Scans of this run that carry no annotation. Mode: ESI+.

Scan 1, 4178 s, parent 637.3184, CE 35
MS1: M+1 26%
strong (>30%): 425.327 453.208
weak (<5%): 241.114 243.280 301.205 426.385 454.417 475.358 504.928 619.120

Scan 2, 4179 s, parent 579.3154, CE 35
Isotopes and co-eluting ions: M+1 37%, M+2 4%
strong (>30%): 311.218 339.302 367.259 395.315 435.396 543.117 561.309
medium (5-30%): 239.189 267.297 269.301 321.285 377.286 505.290 525.288

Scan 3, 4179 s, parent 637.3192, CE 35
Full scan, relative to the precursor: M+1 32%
strong (>30%): 425.222 453.241
weak (<5%): 301.042 426.312 454.234 505.187

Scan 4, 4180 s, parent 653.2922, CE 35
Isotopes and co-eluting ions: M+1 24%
strong (>30%): 271.135 272.081 273.158 441.229 521.091
medium (5-30%): 475.349 476.394 491.438 518.980 520.137 539.178 567.009 595.202 635.453

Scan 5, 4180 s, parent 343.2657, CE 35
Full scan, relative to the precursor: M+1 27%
strong (>30%): 325.217
weak (<5%): 255.204 307.283 315.276

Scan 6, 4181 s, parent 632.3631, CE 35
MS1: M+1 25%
strong (>30%): 435.478 436.367 580.390
medium (5-30%): 417.810 418.512 579.208 615.351
weak (<5%): 321.209 341.026 516.197 562.442 587.351 597.141 598.104

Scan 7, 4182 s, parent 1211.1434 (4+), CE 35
strong (>30%): 1394.759 1428.532 1477.471
medium (5-30%): 886.395 1036.193 1047.983 1048.605 1164.611 1255.733 1256.833 1262.491 1370.922 1471.435 1766.126

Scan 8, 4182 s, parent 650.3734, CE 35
strong (>30%): 271.195 399.018 509.521 519.114 569.482 631.520 632.193 638.257
medium (5-30%): 213.109 300.102 490.464 583.064 606.366 614.906

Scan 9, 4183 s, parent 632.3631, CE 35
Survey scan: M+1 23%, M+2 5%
strong (>30%): 436.310 580.365
medium (5-30%): 418.388 435.325 598.253 615.319
weak (<5%): 365.240 417.293 467.485 480.414 482.797 498.720 562.326 597.389

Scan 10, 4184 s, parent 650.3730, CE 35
strong (>30%): 271.081 272.232 519.279 579.338 605.726 632.210
medium (5-30%): 467.493 476.151 516.768 536.130 568.640 576.428 606.822 618.475

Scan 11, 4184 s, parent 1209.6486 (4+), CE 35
strong (>30%): 1048.285 1262.541 1477.126
medium (5-30%): 829.626 1049.363 1054.718 1164.240 1186.708 1192.111 1256.952 1356.895 1394.796 1465.406 1892.756

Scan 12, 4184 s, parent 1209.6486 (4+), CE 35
strong (>30%): 454.187 755.214 885.343 1033.224 1035.144 1047.173 1080.422 1165.059 1316.330
medium (5-30%): 737.837 1149.583

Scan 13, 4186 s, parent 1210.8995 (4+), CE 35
strong (>30%): 1262.266 1470.673 1476.992
medium (5-30%): 809.487 1048.454 1114.561 1156.603 1261.660 1356.488 1393.795 1408.440 1428.072 1433.522 1756.911

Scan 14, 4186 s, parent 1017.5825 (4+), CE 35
strong (>30%): 599.355 623.285 837.182 850.914 855.382 888.539 983.134 999.156 1081.589 1185.319 1211.786 1240.183 1352.709 1372.049

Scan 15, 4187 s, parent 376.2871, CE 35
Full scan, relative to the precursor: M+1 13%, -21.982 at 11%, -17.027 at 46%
strong (>30%): 340.324 358.232
medium (5-30%): 237.212 257.156 271.940 299.271 307.976 332.208 335.174 341.170 344.188 347.983 356.180 359.170

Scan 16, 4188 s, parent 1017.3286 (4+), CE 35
strong (>30%): 341.943 811.117 855.503 879.893 970.733 971.997 988.167 1001.625 1081.166 1083.653 1119.993 1183.537 1372.938 1425.268

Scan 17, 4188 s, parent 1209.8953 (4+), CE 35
strong (>30%): 432.875 1036.592 1037.245 1047.197 1254.859 1426.910 1475.917
medium (5-30%): 927.760 1255.474 1355.315 1451.942 1526.027 1891.740 1951.242

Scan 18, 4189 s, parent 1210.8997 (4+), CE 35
strong (>30%): 1261.946 1476.955
medium (5-30%): 886.393 1048.545 1052.865 1054.546 1164.478 1177.488 1255.877 1356.510 1394.078 1422.096 1427.728 1471.082

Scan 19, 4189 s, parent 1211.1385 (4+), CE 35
strong (>30%): 1428.529 1461.970 1477.326
medium (5-30%): 886.280 1048.512 1256.120 1256.743 1262.146 1356.354 1357.326 1394.537 1465.576 1471.693 1478.223

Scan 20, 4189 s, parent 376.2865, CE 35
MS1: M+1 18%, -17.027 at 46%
strong (>30%): 283.010 314.293 319.069 358.283 359.130
medium (5-30%): 168.932 190.096 193.043 199.110 202.034 265.322 297.309 299.165 327.149

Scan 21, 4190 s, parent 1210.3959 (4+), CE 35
strong (>30%): 1261.343 1476.253
medium (5-30%): 947.673 1054.337 1164.359 1256.212 1356.041 1393.524 1421.574 1427.186 1470.178 1477.386
weak (<5%): 1047.900 1191.359

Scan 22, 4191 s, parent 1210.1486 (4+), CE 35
strong (>30%): 1255.331 1261.233 1475.995
medium (5-30%): 410.265 804.073 841.825 907.536 918.214 1047.231 1366.596 1380.795 1393.249 1460.026 1470.168

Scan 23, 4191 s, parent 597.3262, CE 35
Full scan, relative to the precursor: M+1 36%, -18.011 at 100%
strong (>30%): 580.177
medium (5-30%): 217.190 265.220 298.324 405.441 424.250 464.507 473.362 526.469 527.295 535.033 554.300 557.241 562.735

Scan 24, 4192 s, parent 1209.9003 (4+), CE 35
strong (>30%): 783.301 1169.223 1191.961 1261.131 1355.664 1393.053 1475.969
medium (5-30%): 410.256 558.227 674.545 719.227 909.494 1047.329 1421.215

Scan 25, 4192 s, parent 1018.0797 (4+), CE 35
strong (>30%): 355.209 511.296 740.364 788.213 810.186 845.472 854.863 888.502 1081.726 1131.963 1166.651 1212.919 1268.736 1529.816

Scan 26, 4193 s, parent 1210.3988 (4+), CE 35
strong (>30%): 1155.148 1261.847 1355.998 1393.508 1427.506 1470.046 1476.504
medium (5-30%): 1054.564 1163.486 1190.205 1394.474 1461.159 1464.109 1470.941

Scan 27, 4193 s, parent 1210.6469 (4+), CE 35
strong (>30%): 1103.173 1261.636 1356.355 1393.810 1427.533 1476.700
medium (5-30%): 1054.779 1163.606 1168.893 1332.183 1350.780 1429.767 1470.315 1475.858

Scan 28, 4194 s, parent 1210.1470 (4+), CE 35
strong (>30%): 1476.078
medium (5-30%): 771.334 950.015 1163.904 1180.751 1261.518 1332.284 1355.362 1356.098 1393.088 1399.072 1427.048 1469.760 1757.308

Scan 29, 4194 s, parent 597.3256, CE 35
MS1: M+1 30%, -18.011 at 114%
strong (>30%): 434.171 482.264 484.070 517.346 554.277 570.579 580.128
medium (5-30%): 252.319 385.662 391.319 426.079 468.676 501.164 527.250

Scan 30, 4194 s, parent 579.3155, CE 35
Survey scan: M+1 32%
strong (>30%): 267.245 368.366 395.246 436.390 544.157 562.299
medium (5-30%): 241.149 270.017 285.210 339.943 350.002 488.230 526.211 550.530

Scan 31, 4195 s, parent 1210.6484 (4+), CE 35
strong (>30%): 1261.799 1427.453 1470.599 1476.435
medium (5-30%): 655.085 1048.216 1054.024 1252.477 1261.120 1262.580 1356.174 1394.003 1464.931 1477.216

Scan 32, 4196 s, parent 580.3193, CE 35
strong (>30%): 340.273 367.241 395.305 396.346 436.323 526.389 544.242 561.496 562.318
medium (5-30%): 267.244 275.255 311.189 378.341 452.262

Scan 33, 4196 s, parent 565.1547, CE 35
strong (>30%): 271.010 433.125
weak (<5%): 234.962 367.216 402.493 403.293 484.347 505.237 528.779 529.517 546.275 547.360 548.244

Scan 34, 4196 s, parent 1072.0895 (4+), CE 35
strong (>30%): 409.350 908.414 909.482 1234.936 1235.839 1321.719
medium (5-30%): 650.409 730.899 899.454 924.544 1074.428 1169.724 1259.513 1292.817

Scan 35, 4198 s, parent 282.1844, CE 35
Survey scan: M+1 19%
strong (>30%): 181.999 254.291
medium (5-30%): 153.972 155.078 168.100 170.028 172.039 183.153 196.022 197.012 198.093 210.068 212.169 264.295

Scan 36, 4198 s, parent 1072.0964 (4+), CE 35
strong (>30%): 1234.729 1292.624
medium (5-30%): 409.211 508.453 679.500 844.583 908.554 997.920 1001.975 1031.034 1169.565 1235.797 1259.724 1364.636

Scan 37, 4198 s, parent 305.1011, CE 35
strong (>30%): 203.090
weak (<5%): 287.276

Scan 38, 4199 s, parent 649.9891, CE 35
strong (>30%): 225.133 407.138 589.406 631.348
medium (5-30%): 213.272 237.079 271.002 453.465 459.925 502.114 517.330 613.622 617.740 632.228

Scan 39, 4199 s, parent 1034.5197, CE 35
strong (>30%): 1016.295
medium (5-30%): 310.162 792.325 910.981
weak (<5%): 392.128 436.216 472.511 570.451 836.072 853.182 854.279 870.621 886.189 926.464

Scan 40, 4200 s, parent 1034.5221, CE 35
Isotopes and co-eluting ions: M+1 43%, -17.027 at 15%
strong (>30%): 1016.273
medium (5-30%): 310.175
weak (<5%): 575.184 709.637 751.324 826.061 834.459 836.410 872.557 887.633 963.998 991.797 995.923 998.470

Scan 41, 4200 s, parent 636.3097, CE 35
strong (>30%): 361.237 425.268 453.362 507.245
medium (5-30%): 211.065 240.226 297.165 305.060 315.172 387.300 403.985 490.282 561.332 618.537

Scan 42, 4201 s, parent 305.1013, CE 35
strong (>30%): 203.094
weak (<5%): 287.290

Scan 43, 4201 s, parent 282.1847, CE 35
strong (>30%): 254.142
medium (5-30%): 144.051 154.053 155.090 168.133 170.095 171.993 182.038 183.085 184.041 196.211 197.159 212.128 264.167

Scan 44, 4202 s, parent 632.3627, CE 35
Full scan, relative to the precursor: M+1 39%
strong (>30%): 435.318 579.334
medium (5-30%): 417.310
weak (<5%): 543.356 557.826 561.493 596.617 597.355 614.373

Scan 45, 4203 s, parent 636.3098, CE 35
strong (>30%): 361.402 425.349 453.289 507.249
medium (5-30%): 211.043 239.947 297.211 315.099 360.780 387.207 404.282 490.247 561.366 618.191

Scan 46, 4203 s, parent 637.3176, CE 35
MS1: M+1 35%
strong (>30%): 425.327 426.234 453.226 454.262
weak (<5%): 362.099 411.394 427.295 476.370 492.365 509.237 548.606 616.396 619.566 620.661

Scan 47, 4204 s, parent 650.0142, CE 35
strong (>30%): 221.278 224.082 271.068 376.208 487.437 503.259 517.152 583.329 590.955 617.115 631.209 632.245
medium (5-30%): 586.568 615.245

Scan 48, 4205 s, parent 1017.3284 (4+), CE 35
strong (>30%): 308.133 854.373
medium (5-30%): 545.523 675.345 708.248 739.951 817.762 834.873 836.450 879.255 887.372 970.612 999.317 1081.950

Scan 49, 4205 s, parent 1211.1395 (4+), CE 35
strong (>30%): 1262.601 1394.267 1428.168 1471.481 1477.487
medium (5-30%): 886.315 1047.867 1048.849 1057.200 1246.932 1310.421 1416.384 1464.941 1476.745

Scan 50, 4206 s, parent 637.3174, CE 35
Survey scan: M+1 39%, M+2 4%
strong (>30%): 425.187 426.238 454.276
medium (5-30%): 427.216 453.284
weak (<5%): 292.064 301.221 439.303 455.535 476.415 509.320 610.312 620.312 621.413

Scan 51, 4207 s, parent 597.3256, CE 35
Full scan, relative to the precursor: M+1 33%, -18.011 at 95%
strong (>30%): 553.196 579.467
medium (5-30%): 221.278 282.082 315.088 394.963 425.346 433.180 435.162 463.511 479.274 537.590 574.084 578.862

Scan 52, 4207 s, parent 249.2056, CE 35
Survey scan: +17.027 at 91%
strong (>30%): 173.075
medium (5-30%): 100.983 115.057 116.931 174.888 231.003
weak (<5%): 132.886 189.045 191.215 203.057 213.141 221.172 232.039 240.010

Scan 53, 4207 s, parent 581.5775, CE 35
strong (>30%): 545.211 563.392
medium (5-30%): 287.291 309.104 369.058 386.210 396.954 417.135 419.397 493.178 509.228 523.222 527.370 564.373

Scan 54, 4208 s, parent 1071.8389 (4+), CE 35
strong (>30%): 844.575 908.765 1231.004 1234.965 1235.996 1292.410 1293.116 1322.155
medium (5-30%): 409.234 910.359 1213.086 1241.993 1259.815 1300.414

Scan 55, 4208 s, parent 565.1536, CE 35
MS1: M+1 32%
strong (>30%): 271.044 433.092
weak (<5%): 323.048 403.120 411.151 447.145 500.217 529.121 546.431 547.431

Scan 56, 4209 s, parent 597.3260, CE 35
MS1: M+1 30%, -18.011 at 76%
strong (>30%): 579.378
medium (5-30%): 267.146 325.180 349.159 367.297 391.162 433.016 434.732 465.071 497.752 521.796 537.629 551.447 553.159

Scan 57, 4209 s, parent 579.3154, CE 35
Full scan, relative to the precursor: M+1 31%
strong (>30%): 339.239 367.214 395.137 435.303 543.271 561.302
medium (5-30%): 239.302 240.992 267.185 285.165 293.183 303.195 311.195 321.172

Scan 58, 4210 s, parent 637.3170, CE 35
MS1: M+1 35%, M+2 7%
strong (>30%): 425.222 453.232
weak (<5%): 301.153 361.225 362.230 405.285 426.277 439.349 475.419 508.260 609.376 619.283

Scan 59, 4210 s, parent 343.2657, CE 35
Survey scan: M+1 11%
strong (>30%): 325.221
medium (5-30%): 314.371
weak (<5%): 122.993 247.235 307.175 315.290 326.212

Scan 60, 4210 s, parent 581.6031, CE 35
strong (>30%): 563.270
medium (5-30%): 324.209 337.370 340.897 368.309 374.238 395.224 483.511 493.208 512.016 523.557 524.245 535.320 564.348

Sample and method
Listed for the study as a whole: Petroselinum crispum, blank sample
Instrument: LTQ-FT (Thermo Fisher Scientific)
Sample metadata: organism: Petroselinum crispum; tissue: shoot; cultivar: Paramount
Title: LC-MS analysis of parsley
